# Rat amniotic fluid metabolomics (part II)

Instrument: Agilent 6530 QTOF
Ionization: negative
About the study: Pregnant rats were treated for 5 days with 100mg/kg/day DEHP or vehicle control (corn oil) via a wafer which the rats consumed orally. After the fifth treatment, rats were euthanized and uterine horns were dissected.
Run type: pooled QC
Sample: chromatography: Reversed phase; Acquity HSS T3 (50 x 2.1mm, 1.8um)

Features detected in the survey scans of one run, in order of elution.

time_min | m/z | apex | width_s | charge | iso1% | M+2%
22.36 | 207.836 | 1.3e3 | 7 | - | - | -
22.36 | 488.157 | 1.2e3 | 14 | - | - | -
22.36 | 171.138 | 1.0e3 | 7 | - | - | -
22.36 | 396.311 | 1.0e3 | 3 | - | - | -
22.37 | 720.295 | 1.7e3 | 4 | - | - | -
22.37 | 686.277 | 1.5e3 | 4 | 1 | 39 | 47
22.37 | 138.895 | 9.4e2 | 14 | - | - | -
22.38 | 624.305 | 4.6e3 | 4 | 1 | 31 | 34
22.38 | 702.320 | 4.3e3 | 4 | 1 | 35 | -
22.38 | 764.290 | 3.0e3 | 4 | 1 | 40 | -
22.38 | 506.323 | 2.5e3 | 4 | - | - | -
22.38 | 832.278 | 1.8e3 | 4 | 1 | 42 | -
22.38 | 692.290 | 1.7e3 | 4 | 1 | 38 | 46
22.38 | 714.276 | 1.6e3 | 4 | 1 | 31 | 51
22.38 | 770.308 | 1.4e3 | 4 | - | - | -
22.38 | 512.195 | 1.1e3 | 10 | - | - | -
22.38 | 239.201 | 1.1e3 | 4 | - | - | -
22.38 | 507.342 | 9.3e2 | 4 | - | - | -
22.39 | 421.202 | 3.3e3 | 3 | 1 | 33 | -
22.39 | 546.282 | 3.1e3 | 4 | 1 | 36 | -
22.39 | 248.963 | 2.4e3 | 53 | - | - | -
22.39 | 754.262 | 1.3e3 | 4 | - | - | -
22.39 | 215.032 | 1.2e3 | 8 | - | - | -
22.39 | 576.171 | 9.2e2 | 4 | - | - | -
22.39 | 536.253 | 9.1e2 | 3 | - | - | -
22.39 | 578.216 | 1.7e3 | 3 | 1 | 43 | -
22.39 | 498.189 | 1.2e3 | 13 | - | - | -
22.41 | 101.024 | 2.3e3 | 6 | - | - | -
22.42 | 102.939 | 3.5e3 | 7 | - | - | -
22.42 | 251.201 | 1.8e3 | 3 | - | - | -
22.42 | 792.572 | 1.5e3 | 3 | 1 | 53 | -
22.42 | 427.257 | 1.2e3 | 7 | - | - | -
22.42 | 469.174 | 1.0e3 | 3 | - | - | -
22.43 | 640.360 | 4.4e3 | 3 | 1 | 42 | -
22.43 | 307.203 | 2.5e3 | 3 | - | - | -
22.43 | 552.308 | 1.7e3 | 3 | - | - | -
22.43 | 909.548 | 1.0e3 | 30 | - | - | -
22.44 | 425.147 | 5.1e3 | 4 | 1 | 21 | -
22.44 | 557.332 | 4.7e3 | 2 | - | - | -
22.44 | 363.175 | 3.3e3 | 4 | 1 | 18 | -
22.44 | 561.121 | 1.7e3 | 4 | - | - | -
22.44 | 381.138 | 1.6e3 | 3 | - | - | -
22.44 | 354.150 | 1.5e3 | 4 | - | - | -
22.44 | 547.305 | 1.5e3 | 2 | - | - | -
22.44 | 608.338 | 1.4e3 | 4 | - | - | -
22.44 | 372.126 | 1.2e3 | 3 | - | - | -
22.44 | 748.541 | 1.1e3 | 3 | - | - | -
22.44 | 355.152 | 1.0e3 | 3 | - | - | -
22.44 | 559.475 | 4.7e3 | 4 | 1 | 48 | 30
22.44 | 285.162 | 4.3e3 | 3 | 1 | 17 | 37
22.44 | 365.104 | 4.2e3 | 3 | - | - | -
22.44 | 477.390 | 4.1e3 | 3 | - | - | -
22.44 | 539.358 | 3.8e3 | 3 | - | - | -
22.44 | 367.102 | 2.9e3 | 4 | - | - | -
22.44 | 538.332 | 2.8e3 | 3 | - | - | -
22.44 | 607.346 | 2.6e3 | 3 | - | - | -
22.44 | 493.134 | 2.6e3 | 5 | - | - | -
22.44 | 400.158 | 2.5e3 | 4 | - | - | -
22.44 | 582.358 | 2.5e3 | 3 | - | - | -
22.44 | 524.336 | 2.4e3 | 4 | - | - | -
22.44 | 348.104 | 2.3e3 | 4 | - | - | -
22.44 | 355.073 | 2.0e3 | 4 | - | - | -
22.44 | 337.205 | 1.9e3 | 3 | 1 | 26 | -
22.44 | 198.931 | 1.7e3 | 56 | - | - | -
22.44 | 431.177 | 1.7e3 | 5 | - | - | -
22.44 | 329.184 | 1.6e3 | 3 | - | - | -
22.44 | 323.187 | 1.4e3 | 4 | - | - | -
22.44 | 675.336 | 1.4e3 | 3 | - | - | -
22.44 | 377.445 | 1.4e3 | 19 | - | - | -
22.44 | 443.115 | 1.3e3 | 4 | - | - | -
22.44 | 555.105 | 1.3e3 | 5 | - | - | -
22.44 | 342.151 | 1.2e3 | 3 | - | - | -
22.44 | 739.536 | 1.1e3 | 2 | - | - | -
22.44 | 599.321 | 9.8e2 | 15 | - | - | -
22.44 | 230.871 | 9.6e2 | 3 | - | - | -
22.44 | 371.241 | 9.5e2 | 9 | - | - | -
22.44 | 373.136 | 9.4e2 | 3 | - | - | -
22.45 | 347.123 | 2.8e3 | 3 | - | - | -
22.45 | 487.118 | 1.9e3 | 3 | - | - | -
22.45 | 357.071 | 1.6e3 | 3 | - | - | -
22.45 | 623.092 | 9.2e2 | 5 | - | - | -
22.46 | 423.276 | 4.2e3 | 3 | 1 | 26 | -
22.46 | 606.335 | 2.2e3 | 4 | - | - | -
22.46 | 684.353 | 1.3e3 | 2 | - | - | -
22.46 | 313.170 | 1.0e3 | 10 | - | - | -
22.47 | 389.250 | 2.6e3 | 3 | - | - | -
22.47 | 653.404 | 1.3e3 | 3 | - | - | -
22.47 | 188.903 | 1.0e3 | 13 | - | - | -
22.48 | 540.332 | 2.2e3 | 6 | - | - | -
22.48 | 378.918 | 1.8e3 | 13 | - | - | -
22.48 | 556.330 | 1.6e3 | 3 | - | - | -
22.48 | 544.316 | 9.3e2 | 3 | - | - | -
22.48 | 494.116 | 9.1e2 | 3 | - | - | -
22.49 | 309.175 | 1.2e3 | 5 | - | - | -
22.49 | 379.154 | 1.0e3 | 3 | - | - | -
22.49 | 363.240 | 1.7e3 | 4 | - | - | -
22.49 | 516.155 | 1.4e3 | 13 | - | - | -
22.49 | 655.420 | 1.3e3 | 3 | - | - | -
22.49 | 504.148 | 1.2e3 | 8 | - | - | -
22.49 | 691.400 | 1.1e3 | 3 | - | - | -
22.49 | 284.877 | 9.5e2 | 14 | - | - | -
22.50 | 370.243 | 2.2e3 | 12 | - | - | -
22.50 | 516.320 | 2.1e3 | 3 | - | - | -
22.50 | 712.440 | 1.8e3 | 4 | - | - | -
22.50 | 142.929 | 1.7e3 | 47 | - | - | -
22.50 | 954.540 | 1.5e3 | 16 | 1 | 43 | -
22.50 | 372.900 | 1.3e3 | 12 | - | - | -
22.50 | 440.889 | 1.2e3 | 13 | - | - | -
22.50 | 232.919 | 1.0e3 | 4 | - | - | -
22.51 | 592.362 | 4.0e3 | 4 | 1 | 35 | -
22.51 | 438.299 | 2.0e3 | 5 | - | - | -
22.51 | 594.349 | 1.2e3 | 4 | - | - | -
22.51 | 680.413 | 1.0e3 | 5 | - | - | -
22.51 | 836.535 | 9.9e2 | 25 | - | - | -
22.52 | 347.259 | 3.2e3 | 3 | - | - | -
22.52 | 325.213 | 1.7e3 | 4 | - | - | -
22.52 | 345.207 | 1.1e3 | 3 | - | - | -
22.52 | 504.311 | 1.0e3 | 3 | - | - | -
22.53 | 664.420 | 4.5e3 | 3 | 1 | 38 | 8
22.53 | 102.943 | 2.9e3 | 6 | - | - | -
22.53 | 888.560 | 1.8e3 | 44 | - | - | -
22.53 | 445.211 | 1.6e3 | 13 | - | - | -
22.53 | 431.188 | 1.1e3 | 10 | - | - | -
22.54 | 953.537 | 2.5e3 | 17 | - | - | -
22.54 | 494.111 | 1.0e3 | 5 | - | - | -
22.54 | 391.464 | 1.3e3 | 15 | - | - | -
22.54 | 530.301 | 1.0e3 | 4 | - | - | -
22.54 | 431.273 | 9.8e2 | 4 | - | - | -
22.54 | 518.155 | 9.1e2 | 13 | - | - | -
22.55 | 297.243 | 4.3e3 | 5 | 1 | 25 | -
22.55 | 446.213 | 1.1e3 | 13 | - | - | -
22.56 | 558.334 | 3.6e3 | 3 | 1 | 40 | 46
22.56 | 636.351 | 2.4e3 | 2 | 1 | 31 | -
22.56 | 382.145 | 2.3e3 | 4 | - | - | -
22.56 | 379.159 | 1.4e3 | 4 | - | - | -
22.57 | 321.206 | 3.8e3 | 5 | 1 | 24 | 14
22.57 | 430.268 | 3.1e3 | 5 | - | - | -
22.57 | 599.506 | 2.8e3 | 5 | 1 | 49 | 22
22.57 | 383.173 | 2.7e3 | 4 | - | - | -
22.57 | 299.232 | 2.6e3 | 3 | - | - | -
22.57 | 401.148 | 2.3e3 | 3 | - | - | -
22.57 | 497.253 | 2.3e3 | 4 | 1 | 29 | -
22.57 | 585.491 | 2.2e3 | 5 | 1 | 40 | -
22.57 | 451.163 | 2.1e3 | 4 | 1 | 32 | -
22.57 | 353.144 | 2.0e3 | 3 | - | - | -
22.57 | 391.122 | 1.5e3 | 2 | - | - | -
22.57 | 519.152 | 1.3e3 | 5 | - | - | -
22.57 | 449.322 | 1.1e3 | 3 | - | - | -
22.57 | 488.163 | 1.1e3 | 5 | - | - | -
22.57 | 426.171 | 1.0e3 | 4 | - | - | -
22.57 | 373.138 | 9.1e2 | 4 | - | - | -
22.58 | 694.430 | 3.3e3 | 5 | 1 | 49 | -
22.58 | 275.169 | 2.0e3 | 20 | - | - | -
22.58 | 863.559 | 2.0e3 | 34 | - | - | -
22.58 | 716.428 | 1.7e3 | 4 | 1 | 41 | 43
22.58 | 469.265 | 1.1e3 | 6 | - | - | -
22.58 | 493.349 | 1.0e3 | 4 | - | - | -
22.58 | 487.221 | 1.0e3 | 5 | - | - | -
22.58 | 537.369 | 1.0e3 | 3 | - | - | -
22.59 | 313.170 | 1.6e3 | 14 | - | - | -
22.59 | 232.916 | 1.2e3 | 6 | - | - | -
22.59 | 794.445 | 1.1e3 | 4 | - | - | -
22.59 | 371.172 | 2.6e3 | 5 | - | - | -
22.59 | 394.296 | 1.3e3 | 11 | - | - | -
22.59 | 360.117 | 9.3e2 | 5 | - | - | -
22.60 | 375.274 | 3.7e3 | 4 | - | - | -
22.60 | 554.329 | 3.4e3 | 3 | 1 | 38 | 16
22.60 | 309.204 | 3.0e3 | 5 | - | - | -
22.60 | 287.223 | 2.6e3 | 4 | - | - | -
22.60 | 353.204 | 1.9e3 | 8 | - | - | -
22.60 | 371.236 | 1.8e3 | 5 | - | - | -
22.60 | 379.142 | 1.8e3 | 2 | - | - | -
22.60 | 439.163 | 1.4e3 | 5 | - | - | -
22.61 | 491.363 | 1.3e3 | 11 | - | - | -
22.61 | 260.906 | 9.7e2 | 3 | - | - | -
22.62 | 148.933 | 1.1e3 | 11 | - | - | -
22.62 | 138.893 | 1.1e3 | 12 | - | - | -
22.62 | 507.151 | 9.6e2 | 5 | - | - | -
22.63 | 283.264 | 2.3e3 | 9 | - | - | -
22.63 | 455.252 | 1.7e3 | 5 | - | - | -
22.64 | 173.928 | 3.5e3 | 12 | - | - | -
22.64 | 512.199 | 1.4e3 | 11 | - | - | -
22.64 | 231.929 | 1.2e3 | 15 | - | - | -
22.64 | 488.160 | 1.1e3 | 16 | - | - | -
22.64 | 698.322 | 4.4e3 | 3 | 1 | 37 | -
22.64 | 587.508 | 3.5e3 | 5 | 1 | 59 | -
22.64 | 255.232 | 3.5e3 | 8 | 1 | 19 | -
22.64 | 704.339 | 3.3e3 | 3 | 1 | 42 | -
22.64 | 548.298 | 3.0e3 | 4 | - | - | -
22.64 | 573.492 | 2.7e3 | 7 | - | - | -
22.64 | 766.308 | 2.6e3 | 3 | 1 | 35 | -
22.64 | 159.947 | 2.0e3 | 3 | - | - | -
22.64 | 370.145 | 1.9e3 | 5 | - | - | -
22.64 | 341.270 | 1.6e3 | 6 | - | - | -
22.64 | 694.311 | 1.4e3 | 3 | - | - | -
22.64 | 498.189 | 1.4e3 | 4 | - | - | -
22.64 | 772.323 | 1.3e3 | 2 | - | - | -
22.64 | 610.267 | 1.2e3 | 3 | - | - | -
22.64 | 115.956 | 1.2e3 | 4 | - | - | -
22.64 | 618.378 | 1.1e3 | 4 | - | - | -
22.64 | 688.293 | 1.0e3 | 2 | - | - | -
22.64 | 610.372 | 9.3e2 | 3 | - | - | -
22.65 | 654.309 | 4.0e3 | 3 | 1 | 53 | -
22.65 | 626.321 | 3.2e3 | 3 | 1 | 42 | 41
22.65 | 640.293 | 3.1e3 | 4 | 1 | 45 | -
22.65 | 414.171 | 1.9e3 | 5 | - | - | -
22.65 | 835.534 | 1.9e3 | 41 | - | - | -
22.65 | 508.338 | 1.8e3 | 3 | - | - | -
22.65 | 834.295 | 1.5e3 | 3 | - | - | -
22.65 | 538.272 | 1.1e3 | 3 | - | - | -
22.66 | 918.586 | 2.4e3 | 2 | 1 | 56 | -
22.67 | 465.137 | 4.9e3 | 4 | - | - | -
22.67 | 757.403 | 4.9e3 | 2 | - | - | -
22.67 | 467.139 | 4.2e3 | 2 | - | - | -
22.67 | 738.398 | 4.1e3 | 2 | - | - | -
22.67 | 747.375 | 3.3e3 | 3 | - | - | -
22.67 | 514.169 | 2.3e3 | 3 | - | - | -
22.67 | 440.319 | 2.1e3 | 2 | - | - | -
22.67 | 593.166 | 2.0e3 | 3 | 1 | 36 | -
22.67 | 472.159 | 1.7e3 | 3 | - | - | -
22.67 | 531.196 | 1.6e3 | 3 | - | - | -
22.67 | 797.396 | 1.4e3 | 3 | - | - | -
22.67 | 478.167 | 1.3e3 | 2 | - | - | -
22.67 | 455.167 | 1.3e3 | 4 | - | - | -
22.67 | 661.156 | 1.3e3 | 4 | - | - | -
22.67 | 561.114 | 1.2e3 | 2 | 1 | 58 | -
22.67 | 742.428 | 1.0e3 | 4 | - | - | -
22.68 | 446.135 | 5.0e3 | 3 | - | - | -
22.68 | 525.178 | 4.7e3 | 3 | 1 | 31 | -
22.68 | 655.469 | 4.5e3 | 3 | - | - | -
22.68 | 758.415 | 4.5e3 | 3 | 1 | 78 | 33
22.68 | 739.417 | 4.4e3 | 3 | 1 | 43 | 19
22.68 | 745.441 | 3.1e3 | 3 | 1 | 43 | -
22.68 | 448.139 | 2.5e3 | 2 | - | - | -
22.68 | 784.418 | 1.9e3 | 3 | - | - | -
22.68 | 454.169 | 9.4e2 | 3 | - | - | -
22.69 | 715.417 | 3.6e3 | 3 | - | - | -
22.69 | 733.402 | 2.9e3 | 3 | - | - | -
22.69 | 735.413 | 2.9e3 | 4 | 1 | 51 | -
22.69 | 422.133 | 2.9e3 | 3 | - | - | -
22.69 | 714.399 | 2.9e3 | 2 | - | - | -
22.69 | 826.595 | 2.6e3 | 3 | 1 | 59 | -
22.69 | 723.372 | 2.5e3 | 2 | - | - | -
22.69 | 401.289 | 2.2e3 | 4 | - | - | -
22.69 | 721.440 | 2.1e3 | 3 | 1 | 54 | -
22.69 | 490.162 | 1.9e3 | 5 | - | - | -
22.69 | 449.157 | 1.5e3 | 2 | - | - | -
22.69 | 464.199 | 1.5e3 | 4 | - | - | -
22.69 | 424.142 | 1.4e3 | 4 | - | - | -
22.69 | 789.423 | 1.1e3 | 3 | - | - | -
22.69 | 451.164 | 3.3e3 | 3 | - | - | -
22.69 | 439.209 | 2.9e3 | 3 | - | - | -
22.69 | 476.182 | 2.8e3 | 2 | - | - | -
22.69 | 441.137 | 2.7e3 | 4 | - | - | -
22.69 | 734.415 | 2.6e3 | 3 | - | - | -
22.69 | 691.419 | 2.6e3 | 2 | - | - | -
22.69 | 443.143 | 2.5e3 | 3 | - | - | -
22.69 | 432.166 | 2.2e3 | 3 | - | - | -
22.69 | 431.104 | 1.7e3 | 3 | - | - | -
22.69 | 431.182 | 1.6e3 | 4 | - | - | -
22.69 | 701.373 | 1.6e3 | 3 | - | - | -
22.69 | 690.396 | 1.4e3 | 2 | - | - | -
22.69 | 425.161 | 1.3e3 | 3 | - | - | -
22.69 | 440.206 | 1.3e3 | 3 | - | - | -
22.69 | 495.150 | 1.1e3 | 4 | - | - | -
22.69 | 666.399 | 1.1e3 | 3 | - | - | -
22.69 | 491.162 | 1.0e3 | 4 | - | - | -
22.70 | 605.455 | 2.8e3 | 2 | - | - | -
22.70 | 429.168 | 2.8e3 | 5 | 1 | 29 | -
22.70 | 325.239 | 2.6e3 | 2 | - | - | -
22.70 | 711.413 | 2.6e3 | 3 | - | - | -
22.70 | 709.401 | 2.5e3 | 3 | - | - | -
22.70 | 710.415 | 2.2e3 | 2 | - | - | -
22.70 | 685.398 | 1.8e3 | 2 | - | - | -
22.70 | 419.315 | 1.5e3 | 11 | - | - | -
22.70 | 569.162 | 1.4e3 | 4 | - | - | -
22.70 | 563.139 | 1.0e3 | 3 | - | - | -
22.70 | 483.295 | 9.4e2 | 4 | - | - | -
22.70 | 688.404 | 9.2e2 | 5 | - | - | -
22.71 | 409.188 | 4.4e3 | 3 | - | - | -
22.71 | 452.184 | 3.0e3 | 2 | - | - | -
22.71 | 337.192 | 2.8e3 | 3 | - | - | -
22.71 | 417.136 | 2.8e3 | 3 | - | - | -
22.71 | 315.211 | 2.7e3 | 3 | - | - | -
22.71 | 415.208 | 2.0e3 | 2 | - | - | -
22.71 | 398.133 | 2.0e3 | 2 | - | - | -
22.71 | 686.411 | 1.8e3 | 3 | - | - | -
22.71 | 545.166 | 1.5e3 | 3 | - | - | -
22.71 | 581.453 | 1.4e3 | 2 | - | - | -
22.71 | 431.310 | 1.1e3 | 5 | - | - | -
22.71 | 607.135 | 9.5e2 | 4 | - | - | -
22.73 | 312.172 | 3.9e3 | 60 | - | - | -
22.73 | 594.376 | 1.6e3 | 4 | 1 | 53 | -
22.73 | 502.165 | 1.4e3 | 4 | - | - | -
22.73 | 469.274 | 1.2e3 | 9 | 1 | 35 | -
22.73 | 421.326 | 9.6e2 | 4 | - | - | -
22.74 | 433.331 | 3.1e3 | 3 | - | - | -
22.74 | 644.394 | 1.4e3 | 3 | - | - | -
22.74 | 556.339 | 1.4e3 | 3 | - | - | -
22.74 | 754.483 | 1.1e3 | 4 | 1 | 57 | -
22.74 | 171.138 | 1.1e3 | 7 | - | - | -
22.74 | 440.890 | 1.3e3 | 5 | - | - | -
22.74 | 165.895 | 1.0e3 | 8 | - | - | -
22.74 | 253.218 | 9.8e2 | 3 | - | - | -
22.75 | 380.273 | 3.2e3 | 23 | - | - | -
22.75 | 159.947 | 1.3e3 | 6 | - | - | -
22.75 | 232.915 | 1.1e3 | 6 | - | - | -
22.75 | 313.237 | 9.4e2 | 3 | - | - | -
22.76 | 173.928 | 3.0e3 | 5 | - | - | -
22.76 | 129.936 | 2.2e3 | 6 | - | - | -
22.76 | 310.930 | 2.0e3 | 7 | - | - | -
22.76 | 182.900 | 9.7e2 | 6 | - | - | -
22.77 | 242.943 | 4.2e3 | 8 | - | - | -
22.77 | 802.425 | 1.1e3 | 9 | - | - | -
22.77 | 148.929 | 1.0e3 | 6 | - | - | -
22.77 | 184.902 | 9.8e2 | 4 | - | - | -
22.77 | 804.426 | 9.1e2 | 7 | 1 | 68 | -
22.78 | 516.152 | 1.7e3 | 13 | - | - | -
22.78 | 378.918 | 1.6e3 | 6 | - | - | -
22.78 | 115.953 | 1.1e3 | 6 | - | - | -
22.79 | 398.235 | 2.4e3 | 3 | 1 | 26 | -
22.79 | 192.928 | 2.4e3 | 7 | - | - | -
22.79 | 138.895 | 1.4e3 | 4 | - | - | -
22.79 | 661.525 | 1.4e3 | 3 | 1 | 64 | -
22.79 | 504.153 | 1.1e3 | 11 | - | - | -
22.79 | 467.160 | 1.1e3 | 6 | - | - | -
22.79 | 460.222 | 1.1e3 | 7 | - | - | -
22.79 | 512.200 | 1.0e3 | 8 | 1 | 44 | -
22.79 | 508.874 | 1.0e3 | 5 | - | - | -
22.79 | 194.924 | 9.5e2 | 24 | - | - | -
22.79 | 299.258 | 3.9e3 | 3 | - | - | -
22.79 | 516.159 | 1.5e3 | 7 | - | - | -
22.79 | 474.209 | 1.3e3 | 6 | - | - | -
22.79 | 446.212 | 1.3e3 | 6 | - | - | -
22.79 | 692.451 | 1.3e3 | 3 | - | - | -
22.80 | 445.331 | 2.1e3 | 6 | - | - | -
22.80 | 537.416 | 1.2e3 | 9 | - | - | -
22.82 | 967.005 | 1.7e3 | 66 | - | - | -
22.82 | 454.180 | 1.7e3 | 4 | - | - | -
22.82 | 418.161 | 1.6e3 | 5 | - | - | -
22.82 | 450.169 | 1.4e3 | 7 | - | - | -
22.82 | 749.371 | 1.1e3 | 4 | - | - | -
22.82 | 522.176 | 9.5e2 | 3 | - | - | -
22.83 | 873.646 | 4.8e3 | 3 | 1 | 58 | 19
22.83 | 823.633 | 3.8e3 | 3 | 1 | 58 | 60
22.83 | 610.391 | 3.8e3 | 3 | 1 | 51 | 20
22.83 | 670.431 | 2.9e3 | 3 | - | - | -
22.83 | 511.473 | 2.9e3 | 3 | 1 | 34 | -
22.83 | 941.635 | 2.3e3 | 3 | 1 | 58 | -
22.83 | 370.183 | 2.1e3 | 4 | - | - | -
22.83 | 383.168 | 1.9e3 | 4 | - | - | -
22.83 | 879.665 | 1.8e3 | 3 | 1 | 59 | -
22.83 | 591.415 | 1.7e3 | 3 | - | - | -
22.83 | 585.391 | 1.6e3 | 4 | - | - | -
22.83 | 135.898 | 1.4e3 | 12 | - | - | -
22.83 | 725.388 | 1.4e3 | 4 | - | - | -
22.83 | 652.401 | 1.3e3 | 4 | - | - | -
22.83 | 607.365 | 1.1e3 | 4 | - | - | -
22.83 | 284.877 | 1.0e3 | 21 | - | - | -
22.83 | 392.126 | 1.0e3 | 2 | - | - | -
22.83 | 931.604 | 9.6e2 | 3 | 1 | 63 | -
22.84 | 400.156 | 4.9e3 | 4 | - | - | -
22.84 | 291.209 | 3.5e3 | 3 | - | - | -
22.84 | 102.939 | 3.3e3 | 5 | - | - | -
22.84 | 669.429 | 3.3e3 | 3 | - | - | -
22.84 | 409.166 | 3.1e3 | 5 | - | - | -
22.84 | 684.442 | 2.8e3 | 3 | 1 | 64 | -
22.84 | 653.390 | 2.3e3 | 4 | 1 | 45 | -
22.84 | 811.677 | 2.3e3 | 3 | - | - | -
22.84 | 418.157 | 2.1e3 | 4 | - | - | -
22.84 | 390.130 | 1.9e3 | 3 | - | - | -
22.84 | 668.410 | 1.9e3 | 3 | - | - | -
22.84 | 449.165 | 1.8e3 | 5 | - | - | -
22.84 | 726.392 | 1.7e3 | 4 | 1 | 66 | -
22.84 | 722.437 | 1.7e3 | 3 | - | - | -
22.84 | 681.386 | 1.5e3 | 4 | - | - | -
22.84 | 188.902 | 1.4e3 | 3 | - | - | -
22.84 | 381.108 | 1.4e3 | 4 | - | - | -
22.84 | 464.184 | 1.2e3 | 20 | - | - | -
22.84 | 737.423 | 1.2e3 | 4 | - | - | -
22.84 | 414.123 | 1.1e3 | 3 | - | - | -
22.84 | 935.618 | 1.0e3 | 3 | 1 | 57 | -
22.84 | 592.407 | 1.0e3 | 2 | - | - | -
22.84 | 947.652 | 1.0e3 | 2 | - | - | -
22.84 | 153.868 | 9.9e2 | 5 | - | - | -
22.84 | 848.657 | 9.5e2 | 4 | 1 | 77 | -
22.84 | 603.370 | 4.2e3 | 5 | 1 | 39 | 63
22.84 | 459.195 | 2.7e3 | 5 | - | - | -
22.84 | 387.203 | 2.7e3 | 4 | - | - | -
22.84 | 731.399 | 2.7e3 | 4 | 1 | 52 | 24
22.84 | 607.468 | 1.8e3 | 4 | - | - | -
22.84 | 467.373 | 1.7e3 | 4 | 1 | 32 | -
22.84 | 366.231 | 1.6e3 | 3 | - | - | -
22.84 | 470.114 | 1.5e3 | 3 | - | - | -
22.84 | 256.379 | 1.5e3 | 4 | - | - | -
22.84 | 477.169 | 9.7e2 | 6 | - | - | -
22.85 | 383.105 | 4.0e3 | 5 | - | - | -
22.85 | 385.103 | 3.7e3 | 5 | - | - | -
22.85 | 515.146 | 2.0e3 | 6 | - | - | -
22.85 | 479.083 | 1.2e3 | 6 | - | - | -
